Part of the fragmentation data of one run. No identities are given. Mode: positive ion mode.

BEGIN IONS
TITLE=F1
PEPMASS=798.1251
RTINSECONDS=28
130.064 5
132.045 2
132.083 3
148.072 2
160.076 100
161.079 9
177.103 93
178.107 16
186.087 2
622.034 6
END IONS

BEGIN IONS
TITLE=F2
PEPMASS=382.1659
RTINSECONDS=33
84.959 8
138.021 7
156.033 14
170.092 8
184.029 94
185.029 7
202.039 100
203.043 6
220.049 34
283.094 15
END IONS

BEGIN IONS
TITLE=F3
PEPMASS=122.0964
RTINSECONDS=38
77.038 54
78.041 2
79.054 47
80.057 3
95.049 27
103.054 74
104.059 7
105.044 24
105.070 100
106.073 11
END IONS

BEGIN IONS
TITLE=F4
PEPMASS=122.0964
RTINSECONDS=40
77.039 48
78.041 4
79.054 36
95.049 20
96.053 3
103.054 73
104.058 9
105.046 24
105.070 100
106.073 12
END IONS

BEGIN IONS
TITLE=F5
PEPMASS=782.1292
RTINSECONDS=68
144.081 100
145.084 13
161.107 19
622.027 18
623.032 2
END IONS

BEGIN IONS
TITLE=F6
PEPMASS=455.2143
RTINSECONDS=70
116.070 17
122.060 5
195.076 58
196.077 7
213.122 6
223.071 100
224.073 11
260.143 4
294.144 8
322.139 8
END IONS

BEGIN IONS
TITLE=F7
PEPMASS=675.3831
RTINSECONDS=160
147.113 13
169.097 48
234.124 39
246.182 17
262.119 17
268.166 27
359.171 13
414.272 83
415.273 18
675.381 100
END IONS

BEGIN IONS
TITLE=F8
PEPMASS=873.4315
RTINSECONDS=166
304.115 23
354.178 36
472.204 26
529.224 24
570.326 58
657.284 73
658.286 23
756.350 77
757.354 23
873.431 100
END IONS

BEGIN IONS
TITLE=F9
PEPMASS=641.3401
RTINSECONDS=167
72.081 20
136.075 19
206.117 30
217.118 18
234.113 36
235.144 41
244.094 15
261.125 100
262.126 16
360.190 20
END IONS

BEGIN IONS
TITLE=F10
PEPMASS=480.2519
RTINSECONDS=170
86.096 17
129.102 8
157.097 9
159.090 9
173.128 100
174.132 11
201.123 22
212.104 17
316.161 11
340.164 11
END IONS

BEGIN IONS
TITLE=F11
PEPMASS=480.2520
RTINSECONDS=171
86.096 20
128.108 9
129.103 11
159.092 10
173.128 100
174.132 15
201.123 15
212.103 16
316.163 9
340.163 10
END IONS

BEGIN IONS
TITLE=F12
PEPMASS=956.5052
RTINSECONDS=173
187.107 38
328.187 25
399.224 61
459.222 51
498.293 34
626.351 34
752.394 27
770.404 99
771.407 45
956.504 100
END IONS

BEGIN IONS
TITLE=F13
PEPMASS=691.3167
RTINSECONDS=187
120.082 30
175.087 22
219.135 17
222.076 13
264.100 12
283.145 35
292.097 17
309.123 100
310.124 15
527.251 13
END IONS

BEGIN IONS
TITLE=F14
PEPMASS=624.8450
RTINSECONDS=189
393.971 3
455.988 2
475.994 3
477.989 4
540.005 11
558.017 4
622.028 100
623.031 17
END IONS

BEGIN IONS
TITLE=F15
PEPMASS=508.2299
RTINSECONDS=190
164.070 28
182.081 59
248.092 19
249.125 29
276.088 31
294.099 26
307.132 32
351.155 28
353.134 40
371.145 100
END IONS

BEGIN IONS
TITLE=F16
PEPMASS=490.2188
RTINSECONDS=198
289.120 36
307.128 37
325.139 11
333.108 100
334.112 20
351.119 47
352.121 12
472.208 63
473.212 12
490.217 83
END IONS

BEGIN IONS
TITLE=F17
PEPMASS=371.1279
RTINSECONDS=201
106.065 4
124.076 3
148.076 28
149.078 4
166.086 100
167.090 13
200.039 3
228.034 7
273.157 4
END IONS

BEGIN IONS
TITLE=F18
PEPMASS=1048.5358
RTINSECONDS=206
630.289 23
713.379 21
731.341 36
749.354 25
826.419 29
844.424 100
845.426 44
862.434 85
863.437 32
1048.535 61
END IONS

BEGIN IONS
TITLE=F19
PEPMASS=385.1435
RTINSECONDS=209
124.076 17
138.092 4
162.091 2
180.102 100
181.105 10
303.171 7
END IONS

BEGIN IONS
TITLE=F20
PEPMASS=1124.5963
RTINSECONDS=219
215.140 56
425.276 56
601.258 13
683.300 58
684.302 19
700.326 88
701.331 34
910.464 37
911.461 18
1124.598 100
END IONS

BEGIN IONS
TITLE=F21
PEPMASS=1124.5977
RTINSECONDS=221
215.141 76
425.278 54
584.236 17
666.277 19
683.304 56
684.302 25
700.334 79
701.329 36
910.460 34
1124.596 100
END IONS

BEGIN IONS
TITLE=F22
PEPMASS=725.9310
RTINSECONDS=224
169.134 98
197.129 100
215.139 47
254.151 17
280.166 16
298.176 84
456.283 31
604.867 61
605.365 44
605.869 45
END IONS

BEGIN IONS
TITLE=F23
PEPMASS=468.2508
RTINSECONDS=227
170.093 6
241.130 8
285.162 17
286.164 5
343.167 25
344.174 100
345.177 27
465.270 10
466.273 5
468.251 11
END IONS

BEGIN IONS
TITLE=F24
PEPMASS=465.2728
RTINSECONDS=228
81.069 2
170.092 8
241.128 8
271.144 5
285.161 14
286.165 3
343.168 23
344.174 100
345.178 19
465.270 10
END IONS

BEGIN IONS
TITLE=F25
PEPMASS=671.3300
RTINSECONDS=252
271.145 64
289.157 100
480.213 31
498.224 53
516.238 60
546.247 58
547.247 25
621.294 46
639.308 68
640.307 28
END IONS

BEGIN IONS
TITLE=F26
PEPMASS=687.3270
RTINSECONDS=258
271.144 99
289.156 80
352.104 77
354.119 100
427.154 53
445.162 92
528.235 64
560.260 57
562.243 49
617.300 58
END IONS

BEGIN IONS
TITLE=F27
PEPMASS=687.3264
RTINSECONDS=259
211.146 32
271.145 60
289.157 52
352.107 73
354.120 100
427.153 40
445.161 75
560.261 41
562.242 41
617.301 40
END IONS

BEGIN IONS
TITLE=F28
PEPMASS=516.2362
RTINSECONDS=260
243.151 10
301.156 100
328.143 22
329.150 16
330.154 11
355.267 12
429.168 41
431.185 15
462.270 12
516.234 23
END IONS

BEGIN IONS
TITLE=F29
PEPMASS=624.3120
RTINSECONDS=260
475.996 2
477.992 4
540.009 11
558.019 4
622.031 100
END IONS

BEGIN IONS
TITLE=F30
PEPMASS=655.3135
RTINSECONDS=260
271.062 63
299.139 37
301.156 82
431.184 36
468.213 100
499.233 31
530.253 76
587.285 34
605.296 38
623.309 85
END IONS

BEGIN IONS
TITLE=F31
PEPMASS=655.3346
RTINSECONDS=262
289.157 23
301.157 57
407.179 27
468.217 100
469.218 34
500.239 23
530.253 46
587.291 22
605.299 55
623.308 60
END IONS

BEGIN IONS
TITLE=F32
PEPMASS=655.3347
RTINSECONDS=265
301.156 84
414.186 34
468.215 99
498.226 37
530.251 100
587.289 55
605.301 65
606.301 35
623.311 92
624.309 47
END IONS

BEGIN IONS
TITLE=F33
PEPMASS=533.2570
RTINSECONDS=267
142.939 8
409.181 100
410.184 26
411.188 3
462.267 3
481.253 2
533.258 15
END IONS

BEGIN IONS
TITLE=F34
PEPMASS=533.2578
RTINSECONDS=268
142.938 3
337.253 2
409.181 100
410.185 28
411.189 5
462.266 4
490.169 3
533.256 14
END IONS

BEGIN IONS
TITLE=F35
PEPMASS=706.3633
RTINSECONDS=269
180.103 2
429.167 3
458.210 100
459.214 41
460.223 5
582.285 9
583.286 5
706.364 54
END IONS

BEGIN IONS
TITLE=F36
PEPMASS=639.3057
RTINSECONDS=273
166.087 75
180.103 84
206.082 50
273.160 45
301.157 67
303.174 44
305.115 100
398.210 50
412.190 37
430.198 53
END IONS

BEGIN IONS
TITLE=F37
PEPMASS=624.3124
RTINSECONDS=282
393.974 2
455.990 2
468.215 3
475.997 3
477.992 4
540.010 11
558.021 4
622.032 100
END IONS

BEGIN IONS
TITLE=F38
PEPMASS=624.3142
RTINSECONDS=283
301.157 2
393.972 2
468.216 4
475.995 2
477.993 4
540.009 10
558.019 3
622.032 100
END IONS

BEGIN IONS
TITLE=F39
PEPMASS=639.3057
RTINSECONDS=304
289.155 6
301.156 100
302.158 19
303.138 4
371.163 4
413.176 11
431.184 60
432.190 16
482.228 4
639.299 5
END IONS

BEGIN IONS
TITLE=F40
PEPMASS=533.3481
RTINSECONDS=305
303.155 2
410.216 2
411.229 2
436.342 2
445.239 2
453.279 2
463.242 3
530.393 3
531.336 15
533.348 100
END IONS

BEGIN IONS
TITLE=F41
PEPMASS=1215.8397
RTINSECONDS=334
431.249 5
805.535 9
806.536 4
823.545 100
824.549 54
825.552 17
841.554 28
842.558 16
843.563 3
1215.839 16
END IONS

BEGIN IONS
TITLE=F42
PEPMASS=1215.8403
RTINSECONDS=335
431.250 3
805.536 6
806.539 2
823.544 100
824.548 51
825.552 17
826.553 3
841.558 7
842.556 3
1215.842 4
END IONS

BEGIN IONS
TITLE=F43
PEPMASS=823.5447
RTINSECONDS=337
357.280 11
373.276 10
429.241 16
431.251 12
449.263 14
465.258 13
467.273 9
805.534 14
821.531 62
823.543 100
END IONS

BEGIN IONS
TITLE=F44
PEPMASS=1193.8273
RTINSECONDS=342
413.270 100
414.272 28
415.275 4
431.279 4
803.540 13
804.557 7
END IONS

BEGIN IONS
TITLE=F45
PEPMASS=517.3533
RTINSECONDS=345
411.225 2
429.234 2
445.233 2
447.247 4
448.246 1
465.252 4
466.253 1
487.272 1
515.336 13
517.353 100
END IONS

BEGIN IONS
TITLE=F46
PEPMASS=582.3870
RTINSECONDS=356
165.092 16
357.278 11
413.245 6
431.257 6
546.367 100
547.321 6
547.367 37
548.371 11
549.364 7
558.029 6
END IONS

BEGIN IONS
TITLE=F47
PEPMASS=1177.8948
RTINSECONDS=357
339.272 10
357.282 100
358.285 42
359.289 5
375.293 29
376.296 8
393.303 4
767.588 5
785.598 24
786.602 13
END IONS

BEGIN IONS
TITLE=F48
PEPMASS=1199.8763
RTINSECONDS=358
357.283 2
413.270 2
415.286 100
416.289 26
417.292 4
433.297 14
434.299 4
807.581 18
808.584 10
809.586 3
END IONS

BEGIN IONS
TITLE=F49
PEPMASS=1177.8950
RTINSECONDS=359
339.272 11
357.282 100
358.286 45
359.289 6
375.293 30
376.296 8
767.588 5
785.599 23
786.602 12
787.606 3
END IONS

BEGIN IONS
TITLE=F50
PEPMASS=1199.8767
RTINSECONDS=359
357.282 2
413.270 5
415.286 100
416.289 26
417.293 4
433.297 14
434.300 4
807.580 19
808.584 10
809.587 3
END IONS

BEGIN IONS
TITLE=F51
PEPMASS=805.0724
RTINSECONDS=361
357.282 35
358.285 9
413.270 30
414.274 8
415.285 100
416.289 20
433.296 14
434.299 3
608.423 6
608.926 5
END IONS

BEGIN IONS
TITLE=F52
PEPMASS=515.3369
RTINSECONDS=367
325.218 4
399.332 6
467.269 4
471.306 3
512.321 3
513.311 4
513.369 5
515.336 100
END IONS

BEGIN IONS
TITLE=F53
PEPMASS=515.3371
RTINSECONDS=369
147.125 5
449.257 10
471.279 7
473.286 4
513.313 6
513.361 6
515.339 100
END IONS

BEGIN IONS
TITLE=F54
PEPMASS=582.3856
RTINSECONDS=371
165.091 14
188.079 7
205.098 5
449.346 16
450.343 5
467.350 13
546.367 100
547.372 39
548.362 14
558.033 6
END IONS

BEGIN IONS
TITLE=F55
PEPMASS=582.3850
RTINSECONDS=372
165.091 8
449.339 12
457.320 5
467.362 5
546.366 100
547.370 29
548.366 6
557.279 6
579.343 5
END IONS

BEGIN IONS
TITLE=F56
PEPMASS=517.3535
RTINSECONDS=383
323.259 7
455.292 6
473.300 5
491.303 12
515.340 78
517.350 100
END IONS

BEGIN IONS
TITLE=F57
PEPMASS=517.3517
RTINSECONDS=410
457.339 10
473.298 54
474.301 13
479.316 10
480.325 10
491.305 59
492.312 13
515.332 9
515.368 10
517.354 100
END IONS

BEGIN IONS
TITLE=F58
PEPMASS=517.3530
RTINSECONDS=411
80.947 10
455.285 15
473.296 31
474.304 8
479.317 9
480.314 7
491.309 42
492.316 10
515.342 6
517.354 100
END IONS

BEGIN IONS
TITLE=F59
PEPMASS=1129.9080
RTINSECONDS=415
149.134 3
163.150 3
195.140 3
223.172 3
323.276 4
341.286 15
342.291 3
359.297 100
360.301 25
361.303 3
END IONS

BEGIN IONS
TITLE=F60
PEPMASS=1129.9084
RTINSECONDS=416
149.133 3
177.164 3
195.139 3
223.171 3
323.276 4
341.286 15
342.293 3
359.297 100
360.300 26
361.304 3
END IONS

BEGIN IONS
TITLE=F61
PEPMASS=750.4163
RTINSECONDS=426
402.187 18
403.193 14
404.205 7
501.355 6
589.391 5
613.327 14
633.357 10
634.343 5
748.397 8
750.419 100
END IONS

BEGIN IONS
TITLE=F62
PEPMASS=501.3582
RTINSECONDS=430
499.344 11
501.359 100
END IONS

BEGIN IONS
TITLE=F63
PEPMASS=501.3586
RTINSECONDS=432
499.339 19
501.359 100
END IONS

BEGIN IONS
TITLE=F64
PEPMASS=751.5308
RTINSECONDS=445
590.422 100
591.427 33
592.436 21
593.443 9
608.433 29
609.446 10
610.441 8
626.449 9
713.489 9
715.509 16
END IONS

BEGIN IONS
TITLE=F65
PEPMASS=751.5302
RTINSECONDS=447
590.425 100
591.427 45
592.434 24
593.433 9
608.436 22
609.443 12
610.447 8
626.442 10
715.510 12
716.517 8
END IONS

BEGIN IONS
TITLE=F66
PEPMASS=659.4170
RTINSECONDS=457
209.119 57
210.124 12
213.164 12
251.130 73
252.133 16
355.267 100
356.268 28
357.275 11
476.273 12
589.358 22
END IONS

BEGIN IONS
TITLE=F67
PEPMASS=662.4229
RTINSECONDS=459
209.118 9
251.131 8
355.267 12
462.263 8
476.274 14
534.318 7
548.331 6
589.362 45
590.360 10
662.422 100
END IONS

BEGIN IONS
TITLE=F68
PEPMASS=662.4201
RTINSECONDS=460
222.114 5
435.246 4
449.271 4
462.259 9
476.273 14
534.314 6
589.360 49
590.366 19
591.362 4
662.420 100
END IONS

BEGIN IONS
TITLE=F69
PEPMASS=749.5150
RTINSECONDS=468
275.143 9
299.139 5
425.345 5
449.209 21
712.493 5
713.494 100
714.496 50
715.491 11
731.517 9
732.509 6
END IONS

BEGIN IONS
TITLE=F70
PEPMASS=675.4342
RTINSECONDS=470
476.275 5
490.286 6
603.382 25
604.384 7
675.433 100
END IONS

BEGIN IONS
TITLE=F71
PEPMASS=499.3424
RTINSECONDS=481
481.330 3
499.342 100
END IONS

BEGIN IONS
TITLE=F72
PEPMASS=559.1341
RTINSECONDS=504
223.063 10
224.067 5
225.044 8
283.052 4
287.009 5
299.062 5
355.073 5
356.072 4
357.072 8
559.134 100
END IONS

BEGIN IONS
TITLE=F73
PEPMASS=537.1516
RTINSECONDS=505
223.066 52
225.045 58
267.001 36
281.049 20
285.012 77
286.014 19
299.063 66
355.071 100
356.074 49
357.068 21
END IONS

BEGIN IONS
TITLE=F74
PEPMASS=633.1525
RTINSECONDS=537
73.047 7
223.062 9
224.065 6
285.009 8
301.061 6
355.071 7
356.072 11
357.072 21
361.033 6
633.151 100
END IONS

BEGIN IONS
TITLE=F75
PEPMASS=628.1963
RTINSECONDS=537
223.065 52
225.046 28
281.053 19
285.011 35
299.065 34
355.070 100
356.071 29
357.070 21
359.030 22
371.102 15
END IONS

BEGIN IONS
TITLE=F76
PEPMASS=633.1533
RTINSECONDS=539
223.065 9
225.058 4
285.013 5
287.008 4
301.063 7
355.071 11
356.073 9
357.070 19
373.101 5
633.152 100
END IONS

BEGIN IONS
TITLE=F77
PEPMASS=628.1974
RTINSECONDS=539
223.065 59
225.046 19
281.052 23
285.011 35
299.063 47
355.072 100
356.072 39
357.070 25
359.030 22
371.102 20
END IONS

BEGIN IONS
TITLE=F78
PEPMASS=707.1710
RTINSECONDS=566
223.062 4
225.046 4
281.051 4
287.005 5
301.063 5
355.071 5
356.073 9
357.067 12
361.033 5
707.171 100
END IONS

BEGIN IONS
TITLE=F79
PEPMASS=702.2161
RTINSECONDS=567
223.066 31
285.012 16
299.062 40
341.021 17
355.072 100
356.071 35
357.070 23
359.030 37
371.103 23
429.091 27
END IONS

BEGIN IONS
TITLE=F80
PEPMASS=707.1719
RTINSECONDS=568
223.064 4
285.010 4
299.064 4
355.073 9
356.074 8
357.071 10
360.031 3
361.031 5
373.094 3
707.173 100
END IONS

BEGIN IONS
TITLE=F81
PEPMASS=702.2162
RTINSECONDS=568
223.063 40
281.052 23
285.009 25
299.063 45
355.072 100
356.072 34
357.069 18
359.030 38
371.100 21
429.090 24
END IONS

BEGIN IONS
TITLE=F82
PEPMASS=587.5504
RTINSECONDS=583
558.020 3
587.551 100
END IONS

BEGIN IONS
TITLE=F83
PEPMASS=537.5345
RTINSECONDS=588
256.268 15
281.289 8
282.281 100
283.286 17
299.303 19
300.306 9
318.796 8
355.074 9
356.070 8
365.164 12
END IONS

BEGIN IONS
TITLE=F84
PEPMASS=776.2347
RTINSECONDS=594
223.064 35
281.050 18
285.012 22
299.062 42
355.071 100
356.071 34
357.069 21
359.032 33
371.101 33
429.091 26
END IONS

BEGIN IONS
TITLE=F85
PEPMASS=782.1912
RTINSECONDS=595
300.061 5
301.064 5
355.071 9
356.069 8
357.072 11
358.067 6
359.032 5
361.023 5
372.105 5
782.191 100
END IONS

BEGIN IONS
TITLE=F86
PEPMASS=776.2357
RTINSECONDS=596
223.064 28
281.052 24
285.011 24
299.063 38
341.020 24
355.071 100
356.073 37
357.070 23
359.029 37
371.102 35
END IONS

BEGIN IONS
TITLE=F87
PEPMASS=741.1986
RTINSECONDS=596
149.045 38
167.056 29
221.084 23
239.095 29
281.052 51
299.063 100
300.062 28
355.071 23
359.029 46
415.038 34
END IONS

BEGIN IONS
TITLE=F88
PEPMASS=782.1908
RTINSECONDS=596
223.064 6
225.064 4
299.063 5
300.068 5
355.070 9
356.073 9
357.069 11
358.069 5
359.029 6
782.192 100
END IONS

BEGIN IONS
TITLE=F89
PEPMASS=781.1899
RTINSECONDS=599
225.061 8
285.010 10
286.010 6
299.062 8
300.065 14
355.070 31
356.070 13
357.070 19
359.033 7
781.188 100
END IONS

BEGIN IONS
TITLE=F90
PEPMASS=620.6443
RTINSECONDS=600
331.955 9
393.973 22
413.980 15
415.974 12
455.990 16
475.996 20
477.991 36
540.008 100
541.011 11
558.019 31
END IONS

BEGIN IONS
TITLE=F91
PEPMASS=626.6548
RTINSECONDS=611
355.071 5
476.998 6
477.995 6
478.991 7
541.008 15
542.012 9
622.027 8
623.033 100
624.036 77
625.036 8
END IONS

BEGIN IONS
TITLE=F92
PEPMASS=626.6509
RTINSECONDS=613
355.073 6
478.994 7
540.009 5
541.013 12
542.013 8
559.023 8
622.029 5
623.034 100
624.034 91
625.040 11
END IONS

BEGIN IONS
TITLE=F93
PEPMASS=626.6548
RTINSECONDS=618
190.902 3
415.976 3
477.004 4
541.013 14
542.013 7
559.021 6
622.026 5
623.033 100
624.034 68
625.035 7
END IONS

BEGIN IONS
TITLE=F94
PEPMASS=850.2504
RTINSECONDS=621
223.064 17
299.063 29
341.019 13
355.072 100
356.072 27
359.031 33
371.103 41
372.104 13
429.091 21
430.091 13
END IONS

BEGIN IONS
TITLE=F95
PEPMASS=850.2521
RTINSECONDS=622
223.064 21
285.012 20
299.063 31
341.020 16
355.072 100
356.073 41
357.070 20
359.031 32
371.102 38
429.090 28
END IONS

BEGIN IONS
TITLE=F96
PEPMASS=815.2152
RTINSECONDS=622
149.045 20
221.084 29
239.095 35
281.050 25
285.011 22
299.063 49
355.071 100
356.072 47
357.069 31
359.030 27
END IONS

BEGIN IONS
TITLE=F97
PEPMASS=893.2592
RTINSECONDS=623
223.065 18
281.051 13
285.012 17
299.062 32
355.072 100
356.072 36
357.068 21
359.030 23
371.102 26
429.090 22
END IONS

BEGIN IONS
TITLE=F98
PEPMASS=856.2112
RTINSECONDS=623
223.063 18
299.063 21
301.062 16
355.071 38
356.072 49
357.069 53
358.070 19
361.031 18
373.099 18
856.210 100
END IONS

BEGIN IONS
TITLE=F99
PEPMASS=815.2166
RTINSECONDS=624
221.085 21
239.097 41
281.053 25
285.011 20
299.062 41
355.072 100
356.073 35
357.070 20
359.031 21
415.038 21
END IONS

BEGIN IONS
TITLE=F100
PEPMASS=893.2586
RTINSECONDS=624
223.065 17
239.095 13
299.064 30
355.071 100
356.071 33
357.071 22
359.029 30
360.032 14
371.104 26
429.088 25
END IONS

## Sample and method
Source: Acinonyx jubatus
MS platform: maXis
Study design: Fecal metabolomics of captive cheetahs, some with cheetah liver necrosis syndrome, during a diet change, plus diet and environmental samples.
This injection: health: healthy; time: day 7 of diet change; material: feces
Project: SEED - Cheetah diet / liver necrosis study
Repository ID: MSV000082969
